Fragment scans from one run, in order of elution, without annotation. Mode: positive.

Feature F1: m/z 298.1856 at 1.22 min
{"mzs": [253.1277,235.1173,207.1225,298.1855,103.0393,133.0857,131.0703,121.0860,87.0445,89.0601],
 "intensities": [999,341,256,246,190,145,73,65,64,61]}

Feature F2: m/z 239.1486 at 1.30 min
{"mzs": [89.0602,133.0859,239.1486,177.1119,151.0964,195.1225,107.0706],
 "intensities": [999,624,188,75,50,43,28]}

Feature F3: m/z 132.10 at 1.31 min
{"mzs": [86.0969,113.9639,132.1019,90.9481,122.0194],
 "intensities": [999,120,104,61,34]}

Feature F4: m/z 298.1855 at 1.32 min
{"mzs": [253.1278,235.1173,207.1225,298.1857,103.0392,133.0859,89.0602,131.0704,121.0860,147.0656],
 "intensities": [999,311,251,243,205,154,83,82,73,53]}

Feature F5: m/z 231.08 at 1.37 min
{"mzs": [86.0969,231.0835,118.0867,185.1644,167.0698],
 "intensities": [999,891,28,23,21]}

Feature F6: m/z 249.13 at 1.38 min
{"mzs": [104.0531,201.1232,203.1209,118.0866],
 "intensities": [999,143,53,37]}

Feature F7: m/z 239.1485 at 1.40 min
{"mzs": [89.0602,133.0859,239.1484,177.1118,151.0964,195.1227,107.0705],
 "intensities": [999,658,204,74,57,42,21]}

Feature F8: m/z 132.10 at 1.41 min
{"mzs": [86.0969,113.9638,90.9481,132.1018,122.0193,108.9583,90.9036],
 "intensities": [999,199,117,96,48,27,23]}

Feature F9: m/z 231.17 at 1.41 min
{"mzs": [86.0969,231.1701,118.0867,185.1647],
 "intensities": [999,128,22,20]}

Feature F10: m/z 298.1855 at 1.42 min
{"mzs": [253.1278,235.1173,207.1227,298.1859,103.0393,133.0858,121.0860,131.0703,89.0601,147.0650],
 "intensities": [999,306,233,231,185,135,75,54,54,46]}

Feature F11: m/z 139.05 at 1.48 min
{"mzs": [115.9702,126.0438,139.0512,113.0360,116.9722,104.0310,79.9495,117.0384,93.0704,91.0234],
 "intensities": [999,848,701,317,163,134,126,116,116,103]}

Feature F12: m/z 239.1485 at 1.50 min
{"mzs": [89.0601,133.0858,239.1485,177.1120,151.0961,195.1222],
 "intensities": [999,595,194,69,59,37]}

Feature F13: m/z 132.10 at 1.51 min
{"mzs": [86.0969,113.9639,90.9481,132.1021,122.0193,90.9037,99.0035,89.0025,108.9586],
 "intensities": [999,270,144,85,72,37,29,28,22]}

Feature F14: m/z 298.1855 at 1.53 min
{"mzs": [253.1277,235.1173,207.1225,298.1857,133.0858,103.0393,131.0703,121.0859,89.0600,147.0650],
 "intensities": [999,294,242,234,169,168,74,65,64,56]}

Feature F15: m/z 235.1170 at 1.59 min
{"mzs": [103.0393,87.0445,89.0601,133.0857,131.0701,121.0859,113.9641,235.1200,103.0757,207.1221],
 "intensities": [999,435,386,260,221,213,94,84,80,73]}

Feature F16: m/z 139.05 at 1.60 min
{"mzs": [126.0438,139.0513,115.9703,113.0361,104.0308,119.0015,117.0383,91.0230,113.9638,79.9493],
 "intensities": [999,632,485,320,246,116,108,105,71,69]}

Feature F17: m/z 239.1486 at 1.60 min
{"mzs": [89.0602,133.0859,239.1486,177.1119,151.0963,195.1224,107.0706],
 "intensities": [999,612,189,89,54,38,21]}

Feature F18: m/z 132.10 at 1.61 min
{"mzs": [86.0969,113.9639,90.9481,122.0194,132.1020,99.0037,90.9035,89.0025],
 "intensities": [999,306,175,81,77,33,30,26]}

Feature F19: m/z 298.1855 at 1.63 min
{"mzs": [253.1278,235.1173,298.1858,207.1226,103.0393,133.0859,89.0602,121.0861,147.0653,131.0702],
 "intensities": [999,306,231,225,217,143,75,61,59,51]}

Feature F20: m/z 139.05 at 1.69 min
{"mzs": [126.0438,139.0514,115.9702,113.0361,104.0308,91.0232,119.0016,117.0385,116.9724,137.0121],
 "intensities": [999,748,465,349,212,135,125,112,70,69]}

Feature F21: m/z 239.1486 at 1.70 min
{"mzs": [89.0602,133.0859,239.1485,177.1120,151.0963,195.1223],
 "intensities": [999,619,174,67,52,38]}

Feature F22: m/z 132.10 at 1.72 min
{"mzs": [86.0969,113.9639,90.9481,122.0194,132.1013,90.9034,108.9586,99.0036],
 "intensities": [999,399,192,93,85,52,44,36]}

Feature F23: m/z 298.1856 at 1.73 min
{"mzs": [253.1278,207.1225,298.1857,235.1173,103.0393,133.0858,89.0602,131.0703,121.0859,147.0647],
 "intensities": [999,216,214,203,187,142,83,72,68,46]}

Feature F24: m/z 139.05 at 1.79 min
{"mzs": [126.0438,139.0513,113.0361,115.9702,104.0309,117.0386,91.0232,119.0015,137.0119,135.0487],
 "intensities": [999,634,364,357,247,131,123,112,74,66]}

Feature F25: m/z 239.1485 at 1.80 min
{"mzs": [89.0601,133.0858,239.1484,177.1120,151.0965,195.1228],
 "intensities": [999,635,182,73,52,46]}

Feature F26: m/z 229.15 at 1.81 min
{"mzs": [116.0708,86.0969,183.1130,200.9176],
 "intensities": [999,453,25,21]}

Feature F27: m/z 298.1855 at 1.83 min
{"mzs": [253.1278,207.1224,298.1856,235.1171,103.0392,133.0859,121.0861,131.0703,147.0650,89.0602],
 "intensities": [999,251,204,189,175,151,70,59,53,50]}

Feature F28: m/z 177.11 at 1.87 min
{"mzs": [128.9508,89.0602,146.9611,135.9452,153.9556,177.1127,158.9610,149.0232,125.9607,88.9689],
 "intensities": [999,739,599,345,242,183,180,153,150,130]}

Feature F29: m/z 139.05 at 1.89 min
{"mzs": [126.0438,139.0514,115.9703,113.0361,104.0309,91.0232,117.0385,119.0018,135.0488,137.0118],
 "intensities": [999,667,344,293,204,134,115,102,65,59]}

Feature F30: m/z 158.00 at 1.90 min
{"mzs": [125.0026,106.9922,97.0080,111.9685,78.9975,129.9790,102.0915],
 "intensities": [999,424,282,134,55,54,43]}

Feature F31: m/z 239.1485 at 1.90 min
{"mzs": [89.0601,133.0859,239.1485,177.1121,151.0962,195.1222],
 "intensities": [999,572,181,69,53,48]}

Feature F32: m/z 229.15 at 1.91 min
{"mzs": [116.0708,86.0969],
 "intensities": [999,432]}

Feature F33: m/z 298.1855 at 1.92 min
{"mzs": [253.1277,207.1225,235.1172,298.1853,103.0392,133.0859,121.0858,131.0704,89.0600,147.0653],
 "intensities": [999,241,190,181,170,145,65,54,51,45]}

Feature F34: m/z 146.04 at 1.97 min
{"mzs": [126.0438,146.0411,133.0332,104.0309,113.0361,118.9675,117.0382,118.0654,91.0231,120.0258],
 "intensities": [999,476,425,282,249,152,138,93,88,74]}

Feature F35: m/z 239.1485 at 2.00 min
{"mzs": [89.0601,133.0859,239.1486,177.1120,151.0961,195.1230,107.0704],
 "intensities": [999,608,179,72,53,42,24]}

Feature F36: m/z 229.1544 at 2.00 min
{"mzs": [116.0708,86.0969,229.1545],
 "intensities": [999,431,237]}

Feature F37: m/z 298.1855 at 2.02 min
{"mzs": [253.1276,207.1224,298.1858,235.1169,103.0393,133.0859,87.0445,89.0600,131.0703,121.0858],
 "intensities": [999,272,214,196,192,136,85,72,62,62]}

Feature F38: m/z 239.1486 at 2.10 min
{"mzs": [89.0602,133.0859,239.1487,177.1122,151.0964,195.1225,107.0704],
 "intensities": [999,641,198,73,53,40,28]}

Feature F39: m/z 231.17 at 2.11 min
{"mzs": [86.0970,231.1700,132.1019,185.1655,192.9108,118.0867,129.1023,213.0739],
 "intensities": [999,731,361,161,37,32,28,27]}

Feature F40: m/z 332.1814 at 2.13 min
{"mzs": [201.0869,173.0919,132.1020,86.0969,199.1796,227.1745,155.0815,187.1075,102.0554,215.1025],
 "intensities": [999,829,581,553,323,305,245,201,177,157]}

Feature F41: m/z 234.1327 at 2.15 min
{"mzs": [216.1227,234.1335,104.0709,198.1119,90.0552,86.0606,116.0707,130.0498,174.1125,188.1279],
 "intensities": [999,809,496,400,373,248,238,107,97,83]}

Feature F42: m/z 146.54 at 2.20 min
{"mzs": [128.9507,123.9654,84.0815,84.9605,126.0440,113.0365,130.0857,124.0157,104.0316,105.8583],
 "intensities": [999,893,754,591,311,297,176,170,168,148]}

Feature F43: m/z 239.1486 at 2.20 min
{"mzs": [89.0602,133.0859,239.1487,177.1119,151.0963,195.1222],
 "intensities": [999,649,191,81,58,39]}

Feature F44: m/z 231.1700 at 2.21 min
{"mzs": [231.1700,86.0970,132.1018,185.1648,129.1019,201.0936,192.9094,213.1612,86.0613],
 "intensities": [999,660,610,304,24,19,18,18,15]}

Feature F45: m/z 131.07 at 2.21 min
{"mzs": [125.9610,107.9507,89.9403,87.0045,90.9482,113.9636,87.0445],
 "intensities": [999,897,532,152,100,67,56]}

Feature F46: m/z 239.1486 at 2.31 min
{"mzs": [89.0601,133.0859,239.1484,177.1121,151.0964,195.1217,107.0705],
 "intensities": [999,653,214,68,59,45,26]}

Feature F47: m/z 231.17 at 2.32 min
{"mzs": [231.1697,86.0969,132.1019,185.1648,115.0871,213.1607,129.1015,84.0816,202.0772,205.1550],
 "intensities": [999,661,561,186,44,33,31,31,19,19]}

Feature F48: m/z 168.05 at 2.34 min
{"mzs": [139.0514,126.0438,139.9820,116.9663,146.0407,148.0569,144.9608,155.0464,126.9716,84.9602],
 "intensities": [999,395,341,334,194,143,94,78,37,32]}

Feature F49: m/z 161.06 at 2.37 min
{"mzs": [139.0514,126.0438,137.9867,148.0567,114.9713,104.0307,113.0362,117.0387,135.0491,119.0017],
 "intensities": [999,368,363,200,113,66,65,50,27,26]}

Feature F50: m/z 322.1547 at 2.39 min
{"mzs": [304.1445,322.1591,272.1562,84.0812,313.1620,120.0802,219.1491,86.0973],
 "intensities": [999,653,228,39,38,35,24,20]}

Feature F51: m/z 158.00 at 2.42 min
{"mzs": [125.0025,106.9922,97.0079,78.9975,111.9685,102.0917],
 "intensities": [999,402,269,54,47,44]}

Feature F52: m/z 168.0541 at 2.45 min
{"mzs": [168.0541,139.0515,126.0438,146.0410,148.0567,117.0385,116.9663,113.0359,155.0463,139.9819],
 "intensities": [999,959,359,220,185,87,77,63,56,53]}

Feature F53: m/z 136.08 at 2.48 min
{"mzs": [91.0546,119.0493,131.9737,125.9609],
 "intensities": [999,716,177,164]}

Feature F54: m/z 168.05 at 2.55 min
{"mzs": [139.0515,126.0438,146.0410,148.0567,117.0386,113.0361,155.0461,116.9664,133.0331,104.0308],
 "intensities": [999,377,184,184,63,62,60,46,44,42]}

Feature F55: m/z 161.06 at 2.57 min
{"mzs": [139.0515,126.0439,137.9869,148.0567,114.9712,113.0363,104.0309,78.9503,117.0387,119.0019],
 "intensities": [999,355,339,152,100,90,48,38,34,32]}

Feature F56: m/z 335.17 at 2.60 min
{"mzs": [335.1671,303.1409,233.0691,251.0795,317.1194],
 "intensities": [999,501,28,14,11]}

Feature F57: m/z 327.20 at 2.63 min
{"mzs": [89.0602,133.0859,327.2007,177.1120,239.1487,283.1748,221.1385,87.0446],
 "intensities": [999,980,500,276,50,49,37,29]}

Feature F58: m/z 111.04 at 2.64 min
{"mzs": [88.0046,97.0098,79.0183,87.0048,93.0707,83.0499,106.0151,83.0859,95.0497],
 "intensities": [999,732,300,196,157,122,63,39,33]}

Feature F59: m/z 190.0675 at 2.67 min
{"mzs": [190.0671,161.0646,168.0543,139.0514,126.0437,152.0594,148.0564,146.0408,166.9809,138.9865],
 "intensities": [999,865,519,366,107,96,91,79,68,27]}

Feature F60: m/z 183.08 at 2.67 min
{"mzs": [183.0776,161.0645,113.9639,131.9743,139.0514,159.9689,141.9585,126.0438,148.0566,155.9746],
 "intensities": [999,318,196,80,74,66,64,18,16,14]}

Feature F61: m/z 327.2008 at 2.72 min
{"mzs": [89.0602,133.0859,327.2008,177.1120,283.1744,239.1482,221.1382,87.0444],
 "intensities": [999,906,519,254,51,47,44,25]}

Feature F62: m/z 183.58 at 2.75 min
{"mzs": [161.0645,139.0515,126.0439,148.0565,163.0276,113.9634,162.0668],
 "intensities": [999,255,58,40,36,36,25]}

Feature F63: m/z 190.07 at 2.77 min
{"mzs": [190.0672,161.0645,139.0515,168.0541,126.0438,152.0592,148.0566,146.0410],
 "intensities": [999,939,280,112,86,80,41,32]}

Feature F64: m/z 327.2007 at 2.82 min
{"mzs": [89.0601,133.0859,327.2007,177.1120,239.1485,283.1744,221.1382],
 "intensities": [999,986,552,276,54,46,42]}

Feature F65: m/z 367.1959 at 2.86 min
{"mzs": [103.0393,89.0602,133.0859,147.0650,87.0446,131.0702,191.0913,177.1121,175.0964,103.0758],
 "intensities": [999,512,401,258,256,144,133,100,71,47]}

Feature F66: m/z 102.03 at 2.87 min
{"mzs": [79.0184,88.0236,97.0079,84.0451,78.9978,85.0291,97.0294],
 "intensities": [999,727,280,63,56,30,25]}

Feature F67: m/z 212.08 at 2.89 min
{"mzs": [212.0802,183.0777,161.0645,190.0668,139.0515,174.0724,152.0593,159.0480,181.0616,146.0407],
 "intensities": [999,747,388,186,165,98,64,57,49,45]}

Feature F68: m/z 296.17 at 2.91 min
{"mzs": [103.0393,279.1436,296.1702,89.0602,131.0703,251.1487,191.0912,269.1590,87.0446,177.1123],
 "intensities": [999,930,695,372,286,271,231,213,208,206]}

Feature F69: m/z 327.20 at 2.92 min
{"mzs": [89.0601,133.0859,327.2007,177.1119,283.1750,239.1485,221.1378,208.0291,87.0445],
 "intensities": [999,983,491,281,50,50,44,38,28]}

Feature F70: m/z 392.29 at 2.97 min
{"mzs": [149.0233,150.0266,167.0337,168.0372,86.0969,375.2379,120.0808,132.1018,116.0709,279.1336],
 "intensities": [999,440,253,119,31,31,28,27,25,25]}

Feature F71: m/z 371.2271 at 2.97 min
{"mzs": [89.0602,133.0859,371.2272,177.1120,283.1741,327.2011,221.1378,87.0447],
 "intensities": [999,939,432,340,46,43,39,28]}

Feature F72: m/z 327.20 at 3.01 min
{"mzs": [89.0601,133.0858,327.2007,177.1118,283.1747,239.1485,221.1380,87.0444],
 "intensities": [999,941,474,266,58,43,43,30]}

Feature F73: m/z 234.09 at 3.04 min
{"mzs": [234.0933,205.0906,183.0777,161.0644,212.0800,196.0853,174.0723,152.0593,181.0615,159.0484],
 "intensities": [999,501,424,272,121,116,94,90,71,71]}

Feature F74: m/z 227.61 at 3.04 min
{"mzs": [205.0906,183.0775,161.0644,207.0540,89.0602,174.0721,163.0273,139.0513,199.0868],
 "intensities": [999,280,166,55,47,34,34,31,31]}

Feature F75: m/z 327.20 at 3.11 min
{"mzs": [89.0602,133.0859,327.1995,177.1120,283.1750,87.0446,239.1483,221.1384],
 "intensities": [999,971,519,295,56,53,51,34]}

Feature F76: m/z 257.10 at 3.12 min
{"mzs": [257.1030,160.0454,182.0586,204.0716,138.0324,147.0376,235.0900,89.0602,226.0845,249.0417],
 "intensities": [999,680,608,455,442,241,198,145,131,68]}

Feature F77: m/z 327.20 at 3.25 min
{"mzs": [89.0602,133.0859,327.2007,177.1120,184.0862,283.1747,239.1486,183.0848,182.0815,221.1381],
 "intensities": [999,966,535,296,79,61,60,53,52,41]}

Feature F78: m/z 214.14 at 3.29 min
{"mzs": [126.0914,214.1436,196.1331,83.0861],
 "intensities": [999,235,185,146]}

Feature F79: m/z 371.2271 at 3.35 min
{"mzs": [89.0601,133.0859,371.2269,177.1120,283.1746,221.1379,87.0445,327.2004,239.1485],
 "intensities": [999,930,429,323,56,50,43,41,21]}

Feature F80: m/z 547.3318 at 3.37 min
{"mzs": [89.0602,133.0859,177.1120,547.3318,87.0446,221.1378,131.0701,175.0966,503.3064,265.1642],
 "intensities": [999,943,353,198,113,77,57,38,33,32]}

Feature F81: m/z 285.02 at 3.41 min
{"mzs": [156.0112,285.0202,108.0446,92.0498,130.0166],
 "intensities": [999,360,118,61,22]}

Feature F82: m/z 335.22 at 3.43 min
{"mzs": [89.0601,133.0859,318.1955,177.1119,221.1380,199.1250,102.0678,80.0550,155.0988,124.0806],
 "intensities": [999,869,483,458,232,183,176,164,153,105]}

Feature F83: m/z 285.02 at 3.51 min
{"mzs": [156.0112,285.0203,108.0446,92.0498,130.0166],
 "intensities": [999,382,117,69,20]}

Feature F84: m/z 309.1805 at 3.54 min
{"mzs": [291.1699,107.0858,126.0914,309.1804,166.0861,83.0860,79.0548,189.0576,249.0785,89.0602],
 "intensities": [999,675,619,390,189,72,68,66,60,54]}

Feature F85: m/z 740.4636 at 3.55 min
{"mzs": [89.0602,133.0859,740.4624,723.4364,177.1120,87.0445,221.1379,131.0703,175.0963,679.4102],
 "intensities": [999,900,394,370,359,174,80,74,63,38]}

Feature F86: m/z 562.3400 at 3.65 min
{"mzs": [87.0445,133.0858,89.0601,545.3159,562.3424,177.1119,219.1223,131.0701,175.0962,221.1380],
 "intensities": [999,238,216,209,191,99,86,54,21,20]}

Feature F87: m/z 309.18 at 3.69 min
{"mzs": [291.1697,126.0913,166.0861,309.1804,184.0966,83.0860,117.0548,107.0856,89.0601,86.0968],
 "intensities": [999,666,289,282,129,98,28,26,25,24]}

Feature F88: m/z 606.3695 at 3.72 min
{"mzs": [87.0445,89.0601,133.0858,606.3687,589.3424,177.1119,219.1224,131.0702,175.0966,221.1378],
 "intensities": [999,255,252,240,192,101,100,63,23,22]}

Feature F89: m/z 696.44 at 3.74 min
{"mzs": [89.0601,133.0859,679.4097,696.4373,177.1120,87.0445,81.0340,83.0496,221.1378,175.0962],
 "intensities": [999,957,418,373,354,169,132,92,79,75]}

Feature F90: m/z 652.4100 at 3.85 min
{"mzs": [133.0859,89.0602,635.3841,652.4111,177.1119,87.0446,83.0497,81.0341,79.0548,95.0497],
 "intensities": [999,968,538,407,404,247,178,172,107,94]}

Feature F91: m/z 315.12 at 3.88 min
{"mzs": [255.1012,297.1116,223.0751,315.1231,107.0493,279.0996,123.0441,269.1165,265.0854,195.0801],
 "intensities": [999,579,247,143,62,57,49,45,43,32]}

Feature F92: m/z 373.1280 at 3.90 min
{"mzs": [355.1171,327.1222,137.0596,373.1278,219.0650,337.1064,89.0602,191.0702,129.1023,309.1123],
 "intensities": [999,607,581,437,417,201,77,57,56,47]}

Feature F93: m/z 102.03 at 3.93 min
{"mzs": [79.0184,88.0236,97.0080,97.0288,84.0448],
 "intensities": [999,764,61,42,22]}

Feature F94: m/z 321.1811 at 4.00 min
{"mzs": [168.1017,303.1698,275.1749,321.1803,178.0860,150.0912,196.0966,126.0913,293.1855,108.0810],
 "intensities": [999,831,583,539,521,464,336,261,240,201]}

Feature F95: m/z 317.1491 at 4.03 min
{"mzs": [289.1543,299.1385,229.1332,317.1494,271.1435,257.1282,185.1169,255.1492,152.0708,271.1717],
 "intensities": [999,750,665,587,476,311,160,108,46,23]}

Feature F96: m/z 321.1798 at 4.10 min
{"mzs": [168.1017,303.1704,321.1803,275.1749,215.1276,178.0860,150.0912,196.0965,126.0914,293.1855],
 "intensities": [999,942,625,564,519,500,475,401,276,250]}

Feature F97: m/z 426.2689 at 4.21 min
{"mzs": [215.1277,391.2322,409.2428,259.1537,303.1798,347.2057,133.0860],
 "intensities": [999,305,104,82,68,28,21]}

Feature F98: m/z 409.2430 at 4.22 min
{"mzs": [215.1276,391.2320,259.1537,303.1794,89.0601,347.2065,133.0859],
 "intensities": [999,130,105,78,45,30,28]}

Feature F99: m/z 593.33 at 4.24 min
{"mzs": [593.3322,344.1725,343.1647,468.2485,469.2566,133.0858,89.0601,325.1515,81.0338,79.0546],
 "intensities": [999,429,143,109,87,21,19,11,9,9]}

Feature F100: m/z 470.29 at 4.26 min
{"mzs": [215.1275,435.2582,453.2686,259.1536,303.1797,347.2055,133.0858,89.0601,391.2322],
 "intensities": [999,348,134,123,109,70,46,45,33]}

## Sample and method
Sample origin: Homo sapiens
Acquired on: Q Exactive
This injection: method: Q Exactive; material: feces
Title: AMG SeedGrant
Repository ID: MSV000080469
